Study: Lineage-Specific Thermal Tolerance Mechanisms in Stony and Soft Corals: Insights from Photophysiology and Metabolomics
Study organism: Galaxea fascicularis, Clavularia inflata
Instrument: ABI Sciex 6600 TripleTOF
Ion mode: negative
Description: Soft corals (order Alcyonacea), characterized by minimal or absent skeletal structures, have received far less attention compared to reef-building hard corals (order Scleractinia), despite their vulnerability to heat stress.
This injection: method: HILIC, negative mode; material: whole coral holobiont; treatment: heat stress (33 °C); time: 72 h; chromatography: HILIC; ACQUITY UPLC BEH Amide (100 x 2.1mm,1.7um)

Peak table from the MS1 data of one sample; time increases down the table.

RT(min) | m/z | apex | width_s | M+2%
1.23 | 397.256 | 2.5e3 | 11 | -
1.24 | 621.433 | 1.5e4 | 8 | -
1.24 | 802.552 | 6.3e3 | 13 | -
1.24 | 277.115 | 5.4e3 | 7 | -
1.24 | 293.210 | 4.5e3 | 8 | -
1.24 | 522.270 | 3.4e3 | 19 | -
1.24 | 249.758 | 3.3e3 | 21 | -
1.24 | 607.417 | 2.9e3 | 6 | -
1.24 | 561.414 | 2.5e3 | 5 | -
1.24 | 847.486 | 2.4e3 | 4 | -
1.24 | 295.226 | 2.4e3 | 6 | -
1.24 | 135.970 | 2.0e3 | 7 | -
1.25 | 217.144 | 1.8e4 | 5 | -
1.25 | 392.109 | 1.3e4 | 24 | -
1.25 | 483.114 | 7.4e3 | 24 | -
1.25 | 124.040 | 5.4e3 | 17 | -
1.25 | 115.040 | 5.2e3 | 32 | -
1.25 | 779.493 | 3.9e3 | 10 | -
1.25 | 850.456 | 3.7e3 | 13 | -
1.25 | 648.455 | 3.1e3 | 7 | -
1.25 | 393.145 | 2.5e3 | 6 | -
1.26 | 775.528 | 4.9e3 | 9 | -
1.26 | 243.175 | 3.8e3 | 6 | -
1.26 | 761.030 | 3.7e3 | 13 | -
1.26 | 413.180 | 3.3e3 | 7 | -
1.26 | 287.164 | 2.8e3 | 13 | -
1.27 | 273.185 | 2.0e4 | 7 | -
1.27 | 255.044 | 1.2e4 | 21 | -
1.27 | 170.996 | 8.1e3 | 14 | -
1.27 | 223.071 | 5.2e3 | 22 | -
1.27 | 267.061 | 4.3e3 | 18 | -
1.27 | 373.199 | 3.9e3 | 16 | -
1.27 | 229.195 | 3.7e3 | 6 | -
1.27 | 756.486 | 3.5e3 | 17 | -
1.27 | 257.051 | 2.7e3 | 8 | -
1.27 | 652.262 | 2.7e3 | 8 | -
1.27 | 823.435 | 2.3e3 | 6 | -
1.27 | 160.061 | 2.0e3 | 9 | -
1.27 | 806.567 | 1.8e3 | 5 | -
1.28 | 379.247 | 1.8e4 | 22 | -
1.28 | 347.185 | 1.7e4 | 13 | -
1.28 | 739.451 | 1.2e4 | 15 | -
1.28 | 208.069 | 4.5e3 | 11 | -
1.28 | 776.550 | 4.4e3 | 24 | -
1.28 | 763.038 | 4.3e3 | 12 | -
1.28 | 147.029 | 3.6e3 | 25 | -
1.28 | 387.181 | 3.3e3 | 22 | -
1.28 | 393.112 | 3.2e3 | 23 | -
1.28 | 321.108 | 3.1e3 | 22 | -
1.28 | 180.032 | 2.0e3 | 12 | -
1.28 | 804.596 | 1.8e3 | 7 | -
1.29 | 258.061 | 6.5e3 | 30 | -
1.29 | 745.497 | 5.0e3 | 14 | -
1.29 | 147.012 | 4.4e3 | 17 | -
1.29 | 273.056 | 3.2e3 | 9 | -
1.29 | 411.236 | 3.1e3 | 8 | -
1.29 | 364.255 | 2.8e3 | 7 | -
1.29 | 848.443 | 2.8e3 | 9 | -
1.29 | 321.169 | 2.6e3 | 19 | -
1.29 | 389.192 | 2.5e3 | 13 | -
1.29 | 405.129 | 2.2e3 | 5 | -
1.29 | 141.091 | 1.9e3 | 3 | -
1.30 | 143.035 | 3.1e4 | 56 | -
1.30 | 221.075 | 1.4e4 | 10 | -
1.30 | 97.029 | 1.1e4 | 51 | -
1.30 | 637.329 | 3.6e3 | 7 | -
1.30 | 226.029 | 3.3e3 | 24 | -
1.30 | 876.592 | 2.9e3 | 5 | -
1.30 | 207.102 | 2.8e3 | 5 | -
1.30 | 977.554 | 2.8e3 | 15 | -
1.30 | 383.109 | 2.8e3 | 22 | -
1.30 | 209.118 | 2.6e3 | 12 | -
1.30 | 189.003 | 2.6e3 | 16 | -
1.30 | 294.137 | 2.3e3 | 13 | -
1.31 | 203.055 | 7.0e3 | 47 | -
1.31 | 170.045 | 4.1e3 | 47 | -
1.31 | 428.190 | 3.9e3 | 7 | -
1.31 | 183.102 | 2.4e3 | 14 | -
1.31 | 339.118 | 2.4e3 | 14 | -
1.32 | 377.155 | 2.8e3 | 19 | -
1.32 | 482.215 | 2.4e3 | 5 | -
1.32 | 169.057 | 2.1e3 | 6 | -
1.34 | 747.513 | 2.0e4 | 11 | -
1.34 | 215.032 | 1.2e4 | 39 | -
1.35 | 115.076 | 4.6e3 | 7 | -
1.35 | 735.432 | 4.4e3 | 16 | -
1.35 | 278.083 | 3.4e3 | 9 | -
1.35 | 868.582 | 2.3e3 | 3 | -
1.35 | 407.253 | 2.1e3 | 5 | -
1.36 | 195.101 | 2.9e3 | 12 | -
1.37 | 85.029 | 3.8e3 | 10 | -
1.37 | 670.194 | 3.8e3 | 9 | -
1.37 | 71.014 | 3.8e3 | 43 | -
1.37 | 923.544 | 3.8e3 | 8 | -
1.37 | 835.566 | 3.6e3 | 9 | -
1.37 | 779.556 | 3.5e3 | 8 | -
1.37 | 853.605 | 2.8e3 | 17 | -
1.37 | 313.181 | 2.7e3 | 10 | -
1.37 | 303.158 | 2.5e3 | 13 | -
1.37 | 281.175 | 2.3e3 | 7 | -
